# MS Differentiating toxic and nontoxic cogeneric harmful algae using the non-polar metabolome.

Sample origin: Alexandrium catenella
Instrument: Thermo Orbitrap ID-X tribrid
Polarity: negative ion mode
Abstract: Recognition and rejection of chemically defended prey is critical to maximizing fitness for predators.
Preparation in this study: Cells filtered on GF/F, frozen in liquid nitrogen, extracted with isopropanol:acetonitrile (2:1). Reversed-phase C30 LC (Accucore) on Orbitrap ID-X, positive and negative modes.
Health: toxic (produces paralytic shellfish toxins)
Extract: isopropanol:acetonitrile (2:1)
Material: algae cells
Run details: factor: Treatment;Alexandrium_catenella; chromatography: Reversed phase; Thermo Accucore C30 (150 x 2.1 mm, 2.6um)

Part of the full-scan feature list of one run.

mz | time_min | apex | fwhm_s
666.368 | 2.46 | 1.3e5 | 2
449.270 | 2.46 | 1.2e5 | 4
1071.550 | 2.46 | 1.1e5 | 3
899.584 | 2.46 | 9.8e4 | 4
853.544 | 2.46 | 9.1e4 | 6
728.459 | 2.46 | 8.9e4 | 4
399.009 | 2.46 | 8.7e4 | 9
433.012 | 2.46 | 8.7e4 | 13
970.627 | 2.46 | 2.9e5 | 3
868.522 | 2.46 | 2.4e5 | 2
695.453 | 2.46 | 2.2e5 | 3
621.377 | 2.46 | 1.7e5 | 4
909.611 | 2.46 | 1.5e5 | 2
910.614 | 2.46 | 1.4e5 | 3
487.020 | 2.46 | 1.2e5 | 11
180.989 | 2.46 | 1.1e5 | 9
790.511 | 2.46 | 1.1e5 | 3
401.005 | 2.46 | 9.9e4 | 5
273.017 | 2.46 | 9.5e4 | 7
451.002 | 2.46 | 9.5e4 | 6
268.986 | 2.46 | 8.7e4 | 9
1027.554 | 2.47 | 4.1e5 | 3
877.499 | 2.47 | 3.4e5 | 3
299.259 | 2.47 | 2.2e5 | 3
291.008 | 2.47 | 1.5e5 | 8
405.268 | 2.47 | 1.4e5 | 3
910.569 | 2.47 | 1.3e5 | 3
710.425 | 2.47 | 1.0e5 | 3
905.579 | 2.48 | 3.4e5 | 4
441.203 | 2.48 | 2.0e5 | 3
1135.570 | 2.48 | 1.9e5 | 4
613.395 | 2.48 | 1.6e5 | 6
1043.337 | 2.48 | 1.3e5 | 3
241.011 | 2.48 | 1.1e5 | 8
423.007 | 2.48 | 1.1e5 | 9
437.023 | 2.48 | 1.0e5 | 7
1265.983 | 2.48 | 1.0e5 | 8
842.423 | 2.49 | 4.6e5 | 4
485.349 | 2.49 | 2.7e5 | 4
930.574 | 2.49 | 2.1e5 | 6
936.606 | 2.49 | 1.7e5 | 4
808.478 | 2.49 | 1.7e5 | 3
308.998 | 2.49 | 1.3e5 | 8
666.409 | 2.49 | 1.2e5 | 9
659.391 | 2.49 | 1.1e5 | 11
601.029 | 2.49 | 1.0e5 | 9
947.502 | 2.49 | 9.9e4 | 3
758.424 | 2.49 | 9.6e4 | 5
595.421 | 2.50 | 3.3e5 | 4
789.493 | 2.50 | 2.5e5 | 4
311.259 | 2.50 | 1.4e5 | 5
683.416 | 2.50 | 1.4e5 | 6
405.017 | 2.50 | 1.2e5 | 7
419.032 | 2.50 | 1.0e5 | 8
841.580 | 2.50 | 1.0e5 | 6
781.420 | 2.51 | 5.6e5 | 3
830.543 | 2.51 | 4.9e5 | 4
513.381 | 2.51 | 3.0e5 | 4
742.444 | 2.51 | 2.3e5 | 3
657.354 | 2.51 | 2.1e5 | 4
387.026 | 2.51 | 1.1e5 | 8
391.001 | 2.51 | 1.1e5 | 9
661.435 | 2.51 | 1.1e5 | 7
244.986 | 2.51 | 9.8e4 | 4
829.465 | 2.51 | 9.7e4 | 6
451.039 | 2.51 | 9.4e4 | 8
1299.635 | 2.51 | 9.2e4 | 6
337.029 | 2.51 | 9.0e4 | 6
250.995 | 2.51 | 8.7e4 | 7
815.508 | 2.52 | 4.0e5 | 4
481.427 | 2.52 | 1.8e5 | 9
744.454 | 2.52 | 1.5e5 | 4
657.375 | 2.52 | 1.2e5 | 7
259.002 | 2.52 | 1.2e5 | 8
860.520 | 2.52 | 1.1e5 | 3
667.421 | 2.52 | 1.1e5 | 4
473.004 | 2.52 | 1.1e5 | 7
300.992 | 2.52 | 1.0e5 | 8
505.011 | 2.52 | 9.5e4 | 12
519.027 | 2.52 | 8.8e4 | 12
327.290 | 2.53 | 2.7e5 | 3
537.323 | 2.53 | 1.7e5 | 4
1109.171 | 2.53 | 1.6e5 | 3
488.266 | 2.53 | 1.5e5 | 3
995.193 | 2.53 | 1.4e5 | 4
586.312 | 2.53 | 1.3e5 | 3
469.030 | 2.53 | 9.4e4 | 8
865.509 | 2.54 | 5.0e5 | 4
772.454 | 2.54 | 4.0e5 | 4
709.394 | 2.54 | 3.2e5 | 3
847.594 | 2.54 | 2.1e5 | 3
471.312 | 2.54 | 1.8e5 | 4
840.442 | 2.54 | 1.7e5 | 2
683.370 | 2.54 | 1.6e5 | 3
1137.585 | 2.54 | 1.5e5 | 4
373.010 | 2.54 | 1.3e5 | 13
876.548 | 2.54 | 1.2e5 | 4
876.488 | 2.54 | 1.1e5 | 3
351.008 | 2.54 | 1.0e5 | 7
772.501 | 2.54 | 9.3e4 | 2
909.520 | 2.54 | 9.2e4 | 3
521.328 | 2.55 | 4.1e5 | 3
299.099 | 2.55 | 2.9e5 | 12
855.595 | 2.55 | 2.4e5 | 3
874.569 | 2.55 | 1.9e5 | 4
641.107 | 2.55 | 1.7e5 | 2
666.495 | 2.55 | 1.5e5 | 4
971.502 | 2.55 | 1.2e5 | 6
972.505 | 2.55 | 1.2e5 | 5
635.304 | 2.55 | 1.2e5 | 3
841.474 | 2.55 | 1.2e5 | 8
383.317 | 2.55 | 1.0e5 | 3
323.013 | 2.55 | 9.5e4 | 12
655.442 | 2.56 | 4.1e5 | 3
693.412 | 2.56 | 1.7e5 | 3
327.254 | 2.56 | 1.5e5 | 4
627.411 | 2.56 | 8.8e4 | 8
961.518 | 2.57 | 1.6e5 | 4
485.433 | 2.57 | 1.1e5 | 6
896.555 | 2.57 | 1.1e5 | 7
882.632 | 2.57 | 1.1e5 | 4
803.495 | 2.57 | 1.0e5 | 7
836.590 | 2.58 | 2.7e5 | 4
684.451 | 2.58 | 2.4e5 | 3
685.435 | 2.58 | 2.3e5 | 5
675.424 | 2.58 | 2.1e5 | 3
772.558 | 2.58 | 1.8e5 | 4
687.394 | 2.58 | 1.5e5 | 4
837.457 | 2.58 | 1.4e5 | 2
884.575 | 2.58 | 1.4e5 | 4
680.511 | 2.58 | 9.5e4 | 5
843.488 | 2.58 | 8.9e4 | 8
697.454 | 2.58 | 8.9e4 | 3
990.506 | 2.58 | 4.5e5 | 3
584.359 | 2.58 | 2.4e5 | 2
761.467 | 2.58 | 2.4e5 | 4
795.436 | 2.58 | 1.5e5 | 6
703.443 | 2.58 | 1.5e5 | 5
964.928 | 2.58 | 1.4e5 | 3
982.217 | 2.58 | 1.3e5 | 3
881.575 | 2.58 | 1.3e5 | 10
705.458 | 2.58 | 1.3e5 | 7
1971.027 | 2.58 | 1.2e5 | 4
653.381 | 2.58 | 1.2e5 | 4
839.564 | 2.58 | 1.1e5 | 4
941.556 | 2.58 | 1.1e5 | 3
777.493 | 2.58 | 1.0e5 | 6
981.582 | 2.58 | 9.1e4 | 8
1001.548 | 2.58 | 8.8e4 | 4
562.414 | 2.59 | 5.6e5 | 6
655.421 | 2.59 | 5.0e5 | 3
783.457 | 2.59 | 3.6e5 | 3
685.407 | 2.59 | 3.5e5 | 4
829.532 | 2.59 | 3.4e5 | 3
641.381 | 2.59 | 2.4e5 | 3
882.559 | 2.59 | 2.2e5 | 4
681.458 | 2.59 | 1.8e5 | 8
1091.578 | 2.59 | 1.6e5 | 3
1740.043 | 2.59 | 1.5e5 | 2
505.337 | 2.59 | 1.4e5 | 6
641.427 | 2.59 | 1.3e5 | 4
1001.511 | 2.59 | 1.1e5 | 3
713.420 | 2.59 | 1.1e5 | 3
525.381 | 2.59 | 9.9e4 | 6
968.572 | 2.59 | 9.5e4 | 13
881.509 | 2.60 | 4.3e5 | 7
679.383 | 2.60 | 3.6e5 | 4
767.450 | 2.60 | 2.3e5 | 4
508.365 | 2.60 | 2.3e5 | 7
299.259 | 2.60 | 2.1e5 | 5
574.414 | 2.60 | 2.0e5 | 3
764.424 | 2.60 | 1.8e5 | 3
671.329 | 2.60 | 1.6e5 | 4
600.430 | 2.60 | 1.6e5 | 4
709.432 | 2.60 | 1.4e5 | 5
739.418 | 2.60 | 1.3e5 | 4
701.427 | 2.60 | 1.2e5 | 4
483.417 | 2.60 | 9.6e4 | 8
475.328 | 2.61 | 4.4e5 | 3
459.363 | 2.61 | 3.2e5 | 4
423.384 | 2.61 | 2.3e5 | 4
173.436 | 2.61 | 2.0e5 | 5
495.370 | 2.61 | 1.9e5 | 3
1565.964 | 2.61 | 1.6e5 | 22
999.513 | 2.61 | 1.4e5 | 4
495.443 | 2.61 | 1.2e5 | 4
1970.023 | 2.61 | 1.1e5 | 4
853.580 | 2.61 | 1.1e5 | 3
156.066 | 2.61 | 1.0e5 | 20
813.431 | 2.61 | 9.6e4 | 3
655.396 | 2.61 | 9.6e4 | 6
425.400 | 2.61 | 9.4e4 | 3
810.517 | 2.62 | 2.8e5 | 3
1009.209 | 2.62 | 2.6e5 | 3
439.391 | 2.62 | 2.5e5 | 3
767.510 | 2.62 | 2.4e5 | 4
870.596 | 2.62 | 2.3e5 | 4
477.344 | 2.62 | 2.0e5 | 3
685.490 | 2.62 | 1.3e5 | 9
927.498 | 2.62 | 1.2e5 | 3
